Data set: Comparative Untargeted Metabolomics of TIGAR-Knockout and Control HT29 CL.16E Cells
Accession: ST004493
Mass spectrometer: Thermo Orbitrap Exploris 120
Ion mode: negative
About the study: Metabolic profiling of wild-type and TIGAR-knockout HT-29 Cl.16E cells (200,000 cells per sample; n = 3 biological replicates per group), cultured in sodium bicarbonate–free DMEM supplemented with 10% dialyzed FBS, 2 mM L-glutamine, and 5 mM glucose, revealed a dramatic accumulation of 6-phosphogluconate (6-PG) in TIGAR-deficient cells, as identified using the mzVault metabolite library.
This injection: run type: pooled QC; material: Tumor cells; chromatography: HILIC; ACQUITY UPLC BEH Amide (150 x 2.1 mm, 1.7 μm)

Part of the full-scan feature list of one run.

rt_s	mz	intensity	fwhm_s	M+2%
457	310.8776	1.4e7	8	-
457	140.9781	1.1e7	3	-
458	456.8341	8.2e6	8	-
458	416.8414	1.6e7	8	-
458	188.9393	1.8e7	4	-
458	76.9700	7.5e6	5	-
459	162.9600	2.7e7	4	-
459	140.9781	1.3e7	2	-
459	188.9393	2.0e7	1	-
460	122.9676	1.9e7	6	-
461	162.9600	3.5e7	2	-
461	188.9393	2.2e7	2	-
462	140.9781	1.5e7	4	-
463	162.9600	3.8e7	1	-
463	188.9393	2.5e7	2	-
466	140.9781	1.7e7	5	-
468	162.9600	4.5e7	5	-
468	188.9393	2.6e7	5	-
469	140.9781	1.8e7	1	-
470	76.9700	7.9e6	15	-
470	140.9781	1.6e7	2	-
471	162.9600	4.5e7	2	-
472	188.9393	2.6e7	4	-
472	140.9781	1.7e7	2	-
472	122.9676	2.2e7	12	-
473	771.7426	9.1e6	11	-
474	652.7890	8.1e6	15	-
474	758.7531	6.9e6	13	-
474	359.8908	1.6e7	13	3
474	399.8834	1.4e7	13	-
474	293.9197	1.4e7	13	-
474	465.8554	9.3e6	9	-
474	227.9479	7.0e6	13	-
474	930.6890	1.5e7	12	-
474	268.9244	4.3e7	18	2
474	824.7249	2.6e7	13	-
474	665.7786	1.6e7	12	-
474	685.7747	1.5e7	12	-
474	632.7926	1.4e7	13	-
474	791.7389	8.5e6	11	-
475	506.8321	2.5e7	17	4
475	718.7606	2.3e7	13	-
475	546.8246	2.0e7	16	4
475	400.8674	9.4e7	17	-
475	228.9318	7.8e7	19	-
475	334.8962	7.4e7	17	-
475	162.9600	4.6e7	3	-
475	612.7964	4.0e7	15	-
475	440.8601	4.0e7	17	-
475	367.8814	3.2e7	14	-
475	294.9036	2.6e7	18	-
475	122.9676	2.6e7	5	-
475	347.8851	2.5e7	16	-
475	94.9806	2.0e7	5	-
475	140.9781	1.8e7	2	-
475	312.9143	1.4e7	18	-
475	206.9499	1.4e7	21	-
475	738.7569	1.2e7	12	-
475	559.8143	1.0e7	12	-
478	94.9806	2.4e7	2	-
478	182.9641	3.1e7	4	-
478	76.9700	8.9e6	2	-
479	94.9806	2.6e7	2	-
479	76.9700	1.0e7	2	-
479	119.0170	7.8e6	2	-
479	94.9806	2.3e7	1	-
481	76.9700	9.8e6	2	-
482	182.9641	3.0e7	9	-
482	94.9806	2.5e7	1	-
482	119.0170	8.0e6	2	-
483	94.9806	2.6e7	2	-
484	119.0170	8.1e6	3	-
484	76.9700	1.0e7	4	-
486	94.9806	2.8e7	3	-
486	76.9700	1.1e7	2	-
488	76.9700	1.1e7	1	-
488	94.9806	3.0e7	2	-
489	94.9806	2.8e7	1	-
490	94.9806	3.2e7	2	-
490	119.0170	9.4e6	4	-
490	119.0171	8.4e6	1	-
491	76.9700	1.2e7	5	-
494	94.9806	3.2e7	4	-
495	94.9806	3.3e7	1	-
495	76.9700	1.2e7	1	-
497	119.0171	8.1e6	2	-
500	94.9806	2.7e7	1	-
501	94.9806	3.4e7	2	-
503	94.9806	3.9e7	1	-
503	76.9700	1.7e7	10	-
503	162.9579	7.1e6	19	-
505	119.0170	1.4e7	1	-
505	94.9806	7.4e7	2	-
505	76.9700	2.7e7	2	-
506	76.9700	2.4e7	1	-
506	154.9474	3.0e7	10	-
506	232.9247	1.5e7	8	-
506	194.9058	1.5e7	8	-
506	196.9943	9.4e6	11	-
506	292.8915	8.8e6	10	-
506	94.9806	7.7e7	4	-
506	76.9700	2.9e7	1	-
506	119.0170	1.8e7	2	-
507	172.9579	2.7e7	10	-
508	76.9700	2.9e7	2	-
509	119.0170	1.8e7	2	4
509	76.9700	2.8e7	2	-
510	94.9806	6.9e7	1	-
510	182.9641	3.2e7	22	-
511	119.0170	1.7e7	4	-
511	232.9247	1.0e7	7	-
512	94.9806	6.9e7	3	-
512	76.9700	2.4e7	4	-
514	94.9806	5.8e7	3	-
515	76.9700	2.0e7	2	-
517	94.9806	4.7e7	3	-
519	76.9700	1.8e7	5	-
519	119.0170	1.2e7	3	-
520	94.9806	4.2e7	2	-
521	119.0170	1.1e7	1	-
522	172.9579	9.8e6	14	-
523	119.0170	1.1e7	4	-
523	94.9806	4.1e7	2	-
526	119.0170	1.0e7	2	-
526	94.9806	3.6e7	3	-
527	182.9641	4.0e7	48	-
528	94.9806	3.5e7	3	-
528	76.9700	1.4e7	1	-
528	76.9700	1.4e7	5	-
534	76.9700	1.4e7	4	-
534	119.0170	9.6e6	5	-
535	94.9806	3.5e7	1	-
535	76.9700	1.3e7	1	-
536	94.9806	3.6e7	3	-
536	76.9700	1.4e7	3	-
537	76.9700	1.5e7	1	-
539	94.9806	3.4e7	1	-
540	76.9700	1.3e7	2	-
542	94.9806	3.5e7	4	-
542	76.9700	1.5e7	5	-
542	119.0170	9.4e6	3	-
545	255.2330	8.3e6	17	-
545	119.0170	9.0e6	3	-
546	76.9700	1.2e7	4	-
546	76.9700	1.3e7	1	-
547	94.9806	2.8e7	2	-
550	119.0170	7.8e6	4	-
551	135.9451	9.7e6	4	-
553	76.9700	8.5e6	2	-
553	119.0170	7.9e6	5	-
554	135.9451	1.2e7	3	-
555	76.9700	8.6e6	1	-
555	94.9806	2.1e7	2	-
555	76.9700	8.0e6	1	-
556	135.9451	1.3e7	3	-
560	76.9700	8.7e6	2	-
562	135.9451	1.6e7	5	-
562	76.9700	8.4e6	1	-
565	94.9806	2.3e7	3	-
565	76.9700	8.6e6	1	-
566	76.9700	7.4e6	1	-
567	76.9700	8.1e6	2	-
568	135.9451	1.8e7	7	-
569	94.9806	2.1e7	1	-
570	94.9806	2.2e7	1	-
572	94.9806	2.3e7	3	-
572	135.9451	2.0e7	2	-
572	76.9700	8.1e6	3	-
574	76.9700	7.6e6	1	-
576	76.9700	8.2e6	8	-
576	94.9806	2.2e7	5	-
576	135.9451	2.0e7	4	-
578	94.9806	2.1e7	2	-
579	94.9806	2.1e7	4	-
581	135.9452	1.8e7	2	-
582	135.9451	2.0e7	6	-
582	137.9406	8.0e6	28	-
583	135.9452	2.0e7	2	-
583	94.9806	2.0e7	3	-
583	76.9700	8.2e6	4	-
586	94.9806	2.0e7	2	-
586	76.9700	7.5e6	3	-
586	94.9806	2.0e7	3	-
588	94.9806	2.0e7	2	-
592	182.9641	2.2e7	5	-
592	135.9451	2.0e7	2	-
592	94.9806	2.2e7	2	-
592	76.9700	8.4e6	2	-
592	137.9406	8.4e6	9	-
594	182.9641	2.0e7	2	-
596	94.9806	1.8e7	2	-
597	135.9451	2.0e7	4	-
598	182.9641	2.2e7	4	-
598	94.9806	2.1e7	2	-
598	135.9451	2.0e7	2	-
598	137.9406	7.9e6	2	-
598	76.9700	7.7e6	1	-
